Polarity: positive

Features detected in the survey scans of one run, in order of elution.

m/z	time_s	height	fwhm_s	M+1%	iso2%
551.482	1056	4.1e1	5	-	-
100.118	1056	2.9e1	4	-	-
778.658	1056	1.8e1	3	-	-
102.132	1056	5.1e1	12	-	-
673.583	1056	4.9e1	4	-	-
326.866	1056	3.6e1	9	-	-
569.812	1056	1.7e1	4	-	-
627.508	1057	3.6e1	8	-	-
903.641	1057	1.7e1	6	-	-
610.576	1057	6.4e1	4	-	-
605.853	1057	5.6e1	3	-	-
537.473	1057	3.7e1	5	-	-
525.487	1057	2.7e1	5	-	-
511.454	1057	1.7e1	5	-	-
576.510	1058	6.4e1	8	-	-
708.627	1058	5.8e1	6	-	-
589.500	1058	4.9e1	17	-	-
565.500	1058	4.6e1	6	-	-
655.551	1058	4.2e1	4	-	-
496.446	1058	2.8e1	6	-	-
534.473	1058	2.6e1	4	-	-
701.622	1058	2.6e1	8	-	-
598.778	1058	2.1e1	11	-	-
637.804	1058	1.7e1	4	-	-
661.588	1058	5.8e1	4	-	-
665.602	1058	5.7e1	8	-	-
645.550	1058	5.2e1	5	-	-
822.458	1058	5.1e1	7	-	-
748.662	1058	4.5e1	4	-	-
649.574	1059	6.6e1	5	-	-
635.575	1059	6.1e1	10	-	-
710.623	1059	5.5e1	7	-	-
421.311	1059	2.1e1	4	-	-
567.847	1059	2.0e1	4	-	-
685.570	1059	4.2e1	3	-	-
809.798	1060	5.7e1	11	-	-
568.544	1060	5.3e1	6	-	-
938.693	1060	5.0e1	10	-	-
736.653	1060	4.7e1	4	-	-
762.639	1060	3.4e1	3	-	-
1221.622	1060	3.1e1	5	-	-
294.934	1060	2.1e1	4	-	-
971.641	1060	1.3e1	5	-	-
673.837	1060	5.9e1	6	-	-
1217.688	1060	4.8e1	5	-	-
526.497	1060	4.6e1	9	-	-
1314.638	1060	3.9e1	5	-	-
733.625	1060	3.6e1	6	-	-
508.453	1060	3.4e1	4	-	-
561.466	1060	3.0e1	6	-	-
677.598	1061	6.5e1	8	-	-
748.642	1061	4.2e1	10	-	-
611.582	1061	3.9e1	11	-	-
1249.610	1061	1.8e1	5	-	-
870.711	1061	6.0e1	6	-	-
605.524	1061	5.4e1	6	131	-
696.609	1061	5.4e1	4	-	-
670.558	1061	4.7e1	4	-	-
1246.652	1061	4.5e1	5	-	-
1149.710	1061	3.6e1	4	-	-
585.468	1061	3.2e1	7	-	-
1023.572	1061	2.6e1	4	-	-
729.661	1061	2.4e1	5	-	-
227.948	1061	1.9e1	3	-	-
1013.729	1062	3.9e1	9	-	-
1081.714	1062	3.7e1	5	-	-
1142.630	1062	3.6e1	7	-	-
1278.612	1062	2.9e1	5	-	-
939.698	1062	1.9e1	4	-	-
741.823	1062	6.5e1	6	-	-
658.570	1062	6.0e1	4	-	-
601.499	1062	5.0e1	2	-	-
1022.583	1062	4.1e1	7	-	-
839.764	1062	2.9e1	5	-	-
977.694	1062	2.8e1	8	-	-
675.596	1063	5.6e1	10	-	-
1178.673	1063	5.2e1	10	-	-
666.779	1063	3.8e1	7	-	-
683.577	1063	3.7e1	5	-	-
556.524	1063	3.1e1	4	-	-
1285.663	1063	2.6e1	3	-	-
533.444	1063	2.3e1	5	-	-
1113.659	1063	2.3e1	7	-	-
602.520	1063	6.4e1	10	-	-
647.574	1063	6.4e1	4	-	-
744.644	1063	5.6e1	5	-	-
642.544	1063	5.1e1	15	-	-
945.749	1063	4.3e1	3	-	-
597.569	1063	3.7e1	5	-	-
1314.623	1063	3.4e1	8	-	-
959.484	1063	3.4e1	5	-	-
782.663	1063	3.0e1	4	-	-
727.626	1063	2.6e1	6	-	-
1045.689	1063	2.5e1	6	-	-
619.555	1064	6.2e1	6	-	-
720.654	1064	5.6e1	4	-	-
612.505	1064	4.3e1	3	-	-
625.591	1064	3.9e1	8	-	-
1081.727	1064	3.5e1	4	-	-
535.470	1064	3.0e1	4	-	-
569.546	1064	3.0e1	6	-	-
508.444	1064	2.9e1	6	-	-
431.893	1064	2.5e1	8	-	-
690.629	1064	6.5e1	5	-	-
714.629	1064	5.7e1	5	-	-
605.853	1064	5.7e1	6	-	-
870.698	1064	5.6e1	7	-	-
673.574	1064	4.8e1	8	-	-
537.883	1064	4.8e1	10	-	-
575.479	1064	3.7e1	5	-	-
772.647	1064	3.5e1	3	-	-
229.138	1064	2.2e1	3	-	-
538.502	1065	5.7e1	9	-	-
540.514	1065	5.5e1	6	-	-
617.537	1065	5.3e1	6	-	-
401.916	1065	5.3e1	13	-	-
656.553	1065	5.1e1	5	-	-
730.647	1065	4.7e1	5	-	-
655.559	1065	4.4e1	5	-	-
530.807	1065	3.6e1	4	-	-
129.993	1065	3.3e1	5	-	-
841.734	1065	3.1e1	4	-	-
1210.616	1065	3.0e1	6	-	-
557.446	1065	2.8e1	4	-	-
591.518	1066	6.2e1	13	-	-
565.499	1066	5.6e1	2	-	-
577.494	1066	5.5e1	9	-	-
567.522	1066	5.1e1	5	-	-
579.513	1066	4.9e1	4	-	-
628.522	1066	4.7e1	4	-	-
657.555	1066	4.5e1	4	-	-
563.494	1066	4.3e1	5	-	-
1006.663	1066	4.1e1	7	-	-
441.272	1066	3.6e1	6	-	-
521.445	1066	3.2e1	3	-	-
711.600	1066	2.5e1	3	-	-
554.519	1066	5.9e1	7	47	-
581.530	1066	5.7e1	4	-	-
562.495	1066	5.7e1	5	-	-
621.412	1066	5.6e1	5	-	-
718.630	1066	5.3e1	4	-	-
629.525	1066	5.2e1	7	-	-
589.500	1066	5.0e1	3	-	-
524.474	1066	4.1e1	3	-	-
520.448	1066	3.2e1	7	-	-
693.651	1066	3.2e1	3	-	-
570.544	1066	3.0e1	3	-	-
556.538	1066	2.7e1	4	-	-
326.861	1066	2.6e1	3	-	-
538.490	1067	6.2e1	7	56	-
686.603	1067	5.7e1	5	-	-
586.490	1067	4.5e1	2	-	-
547.462	1067	3.8e1	8	-	-
756.644	1067	3.2e1	4	-	-
787.610	1067	2.6e1	10	-	-
599.511	1067	4.8e1	5	-	-
522.464	1067	4.0e1	2	-	-
685.574	1067	3.8e1	6	-	-
573.466	1067	3.5e1	2	-	-
568.538	1068	6.4e1	4	-	-
710.615	1068	5.0e1	7	-	-
822.477	1068	3.8e1	4	-	-
752.661	1068	3.5e1	4	-	-
498.471	1068	2.3e1	4	-	-
105.961	1069	6.1e1	6	-	-
101.015	1069	2.6e1	3	-	-
102.512	1070	6.0e1	2	-	-
462.793	1070	5.3e1	2	-	-
178.992	1070	4.4e1	3	-	-
121.964	1070	3.9e1	2	-	-
146.976	1070	3.5e1	3	-	-
108.967	1070	3.0e1	2	-	-
259.882	1071	4.3e1	7	-	-
183.963	1071	3.9e1	3	-	-
114.974	1071	3.4e1	4	-	-
139.468	1071	1.7e1	5	-	-
520.678	1071	2.9e1	3	-	-
358.795	1072	5.1e1	4	-	-
124.962	1072	3.3e1	5	-	-
274.853	1072	6.2e1	4	-	-
139.931	1072	1.7e1	4	-	-
354.825	1073	5.7e1	4	-	-
125.966	1073	2.6e1	5	-	-
426.735	1073	2.4e1	4	-	-
396.717	1073	5.4e1	4	-	-
130.011	1073	3.3e1	10	-	-
588.615	1073	1.3e1	5	-	-
293.849	1074	3.2e1	2	-	-
525.645	1074	3.1e1	4	-	-
133.932	1074	2.7e1	5	-	-
513.632	1074	1.1e1	4	-	-
352.828	1074	9.1e0	4	-	-
358.790	1074	4.2e1	3	-	-
236.929	1074	9.1e0	5	-	-
270.877	1075	5.2e1	3	-	-
176.969	1075	1.8e1	7	-	-
421.766	1075	3.1e1	4	-	-
523.693	1075	9.1e0	3	-	-
126.966	1076	3.9e1	2	-	-
271.887	1076	2.3e1	5	-	-
375.778	1076	1.3e1	6	-	-
171.992	1076	5.8e1	7	-	-
109.025	1076	1.7e1	12	-	-
268.887	1076	1.4e1	3	-	-
160.968	1076	1.4e1	11	-	-
566.674	1076	1.1e1	5	-	-
125.478	1076	1.0e1	3	-	-
453.753	1077	6.2e1	3	-	-
149.957	1077	4.7e1	6	-	-
110.524	1077	3.6e1	13	-	-
117.938	1077	2.7e1	10	-	-
512.780	1077	2.5e1	3	-	-
137.996	1077	2.4e1	3	-	-
129.962	1077	1.3e1	6	-	-
112.964	1077	5.7e1	21	-	-
408.765	1077	5.7e1	5	-	-
275.882	1077	5.3e1	3	-	-
169.974	1077	5.3e1	4	-	-
363.771	1077	3.3e1	4	-	-
183.989	1077	2.3e1	3	-	-
143.046	1077	1.6e1	3	-	-
145.935	1078	4.3e1	3	-	-
304.882	1078	3.9e1	4	-	-
263.859	1078	3.0e1	5	-	-
236.938	1078	2.0e1	3	-	-
223.988	1078	2.0e1	5	-	-
127.458	1078	1.7e1	12	-	-
151.988	1078	8.1e0	4	-	-
171.994	1079	6.5e1	10	-	-
363.778	1079	3.5e1	4	-	-
256.879	1079	2.3e1	10	-	-
127.461	1079	1.9e1	5	-	-
648.559	1079	9.1e0	4	-	-
455.732	1079	2.5e1	4	-	-
102.018	1079	1.6e1	4	-	-
144.987	1080	3.5e1	3	-	-
210.918	1080	3.3e1	3	-	-
385.800	1080	2.4e1	3	-	-
136.465	1080	1.6e1	10	-	-
124.964	1080	1.2e1	3	-	-
310.836	1081	3.7e1	19	-	-
184.984	1081	2.4e1	8	-	-
236.943	1081	2.2e1	4	-	-
133.973	1081	1.9e1	9	-	-
122.974	1081	1.0e1	6	-	-
225.891	1081	1.5e1	4	-	-
309.828	1082	2.4e1	5	-	-
223.906	1082	2.1e1	5	-	-
308.839	1082	1.1e1	6	-	-
173.949	1082	1.0e1	3	-	-
131.973	1082	2.3e1	8	-	-
140.960	1082	1.8e1	5	-	-
103.960	1082	1.3e1	4	-	-
332.860	1082	1.0e1	5	-	-
414.720	1083	4.7e1	3	-	-
125.470	1083	2.2e1	5	-	-
144.983	1083	2.0e1	3	-	-
153.955	1083	1.6e1	5	-	-
180.990	1083	1.1e1	6	-	-
293.834	1083	4.4e1	9	-	-
185.957	1083	3.6e1	5	-	-
143.960	1083	3.5e1	4	-	-
102.022	1083	1.7e1	6	-	-
211.923	1083	1.2e1	4	-	-
293.840	1084	4.3e1	4	-	-
410.750	1084	3.0e1	13	-	-
385.803	1084	2.4e1	4	-	-
195.915	1084	1.2e1	4	-	-
165.449	1085	3.3e1	16	-	-
432.742	1085	8.1e0	3	-	-
305.862	1086	3.5e1	5	-	-
191.925	1086	1.5e1	6	-	-
531.697	1086	1.5e1	4	-	-
480.701	1086	1.4e1	8	-	-
515.659	1086	9.1e0	7	-	-
112.961	1087	4.4e1	4	-	-
263.858	1087	3.5e1	18	-	-
369.728	1087	1.1e1	3	-	-
136.461	1087	1.0e1	5	-	-
455.737	1088	1.6e1	3	-	-
130.017	1088	1.3e1	7	-	-
275.882	1088	2.7e1	7	-	-
361.777	1089	1.2e1	6	-	-
309.837	1089	1.0e1	4	-	-
125.473	1089	1.4e1	7	-	-
134.475	1089	9.9e0	4	-	-
334.862	1090	3.9e1	3	-	-
185.917	1090	1.3e1	6	-	-
223.902	1090	1.0e1	4	-	-
230.884	1090	9.1e0	5	-	-
409.751	1090	9.1e0	4	-	-
408.758	1091	4.1e1	4	-	-
144.934	1091	1.2e1	6	-	-
311.847	1091	1.2e1	5	-	-
480.678	1091	1.3e1	4	-	-
363.778	1092	3.3e1	7	-	-
241.878	1092	2.6e1	10	-	-
171.992	1092	2.2e1	3	-	-
183.986	1092	1.1e1	5	-	-
338.827	1093	3.3e1	19	-	-
108.965	1093	1.1e1	8	-	-
138.982	1093	1.0e1	4	-	-
140.961	1093	2.2e1	5	-	-
318.781	1093	1.9e1	8	-	-
277.849	1093	1.0e1	3	-	-
139.967	1094	6.3e1	19	-	-
141.897	1094	8.1e0	4	-	-
259.878	1094	2.8e1	9	-	-
165.451	1095	1.8e1	7	-	-
144.939	1095	1.4e1	5	-	-
135.954	1095	9.5e0	4	-	-
408.767	1096	3.8e1	10	-	-
276.882	1096	2.0e1	4	-	-
303.887	1096	2.0e1	5	-	-
145.934	1096	4.6e1	4	-	-
144.978	1096	1.2e1	4	-	-
186.954	1097	5.2e1	7	-	-
111.972	1097	4.4e1	4	-	-
135.949	1098	1.1e1	4	-	-
107.955	1098	1.1e1	3	-	-
130.008	1098	1.0e1	9	-	-
247.859	1098	9.1e0	4	-	-
159.972	1100	4.2e1	3	-	-
146.943	1100	1.4e1	4	-	-
141.006	1100	9.1e0	4	-	-
126.963	1101	1.0e1	3	-	-
218.864	1101	8.1e0	4	-	-
158.006	1102	1.8e1	6	-	-
115.968	1103	2.0e1	8	-	-
125.971	1103	1.2e1	4	-	-
102.015	1103	8.8e0	5	-	-
101.967	1103	8.8e0	8	-	-
236.944	1104	8.8e0	3	-	-
105.962	1104	8.4e0	4	-	-
186.956	1104	4.2e1	9	-	-
234.938	1104	1.7e1	5	-	-
293.836	1106	2.0e1	4	-	-
158.008	1107	1.4e1	6	-	-
118.946	1107	4.4e1	9	-	-
142.965	1108	5.6e1	11	-	-
159.974	1108	3.0e1	6	-	-
114.971	1108	2.6e1	8	-	-
235.860	1108	1.2e1	4	-	-
145.931	1109	3.6e1	7	-	-
303.870	1109	1.4e1	5	-	-
414.735	1110	1.9e1	5	-	-
145.936	1111	4.1e1	4	-	-
241.880	1111	1.4e1	6	-	-
334.844	1111	1.0e1	3	-	-
130.010	1111	1.0e1	4	-	-
118.949	1111	5.8e1	6	-	-
111.975	1112	2.5e1	4	-	-
193.915	1112	2.4e1	5	-	-
112.961	1112	1.4e1	4	-	-
137.966	1112	9.8e0	4	-	-
100.938	1113	2.5e1	21	-	-
117.942	1114	3.1e1	5	-	-
453.750	1114	8.1e0	5	-	-
275.877	1114	1.0e1	3	-	-
145.967	1115	1.1e1	5	-	-
128.953	1116	3.9e1	4	-	-
235.864	1116	1.5e1	6	-	-
125.971	1116	8.3e0	9	-	-
130.012	1116	8.1e0	4	-	-
139.968	1117	4.1e1	5	-	-
163.945	1117	1.4e1	4	-	-
143.962	1118	4.5e1	17	-	-
145.958	1118	1.6e1	3	-	-
115.975	1118	1.2e1	9	-	-
310.836	1118	9.1e0	4	-	-
135.949	1119	3.3e1	10	-	-
100.942	1119	2.6e1	7	-	-
414.719	1119	1.0e1	6	-	-
408.763	1120	1.8e1	3	-	-
102.020	1120	9.1e0	5	-	-
195.907	1120	1.1e1	4	-	-
114.969	1121	2.0e1	6	-	-
145.932	1121	3.9e1	12	-	-
193.921	1122	2.2e1	10	-	-
135.949	1123	3.3e1	10	-	-
112.960	1123	1.0e1	5	-	-
140.998	1123	9.3e0	4	-	-
146.942	1124	3.1e1	13	-	-
163.942	1125	1.6e1	7	-	-
139.965	1126	3.4e1	6	-	-
128.958	1127	4.8e1	6	-	-
145.936	1128	4.3e1	5	-	-
101.970	1129	1.0e1	6	-	-
117.940	1130	4.8e1	29	-	-
163.941	1132	1.8e1	5	-	-
263.862	1132	1.7e1	6	-	-
135.952	1133	3.6e1	5	-	-
107.956	1133	2.1e1	20	-	-
128.955	1135	4.5e1	14	-	-
100.937	1135	2.3e1	5	-	-
146.937	1136	2.7e1	8	-	-
100.939	1140	2.0e1	14	-	-
163.942	1140	1.5e1	3	-	-
159.969	1140	1.1e1	4	-	-
112.963	1140	9.1e0	5	-	-
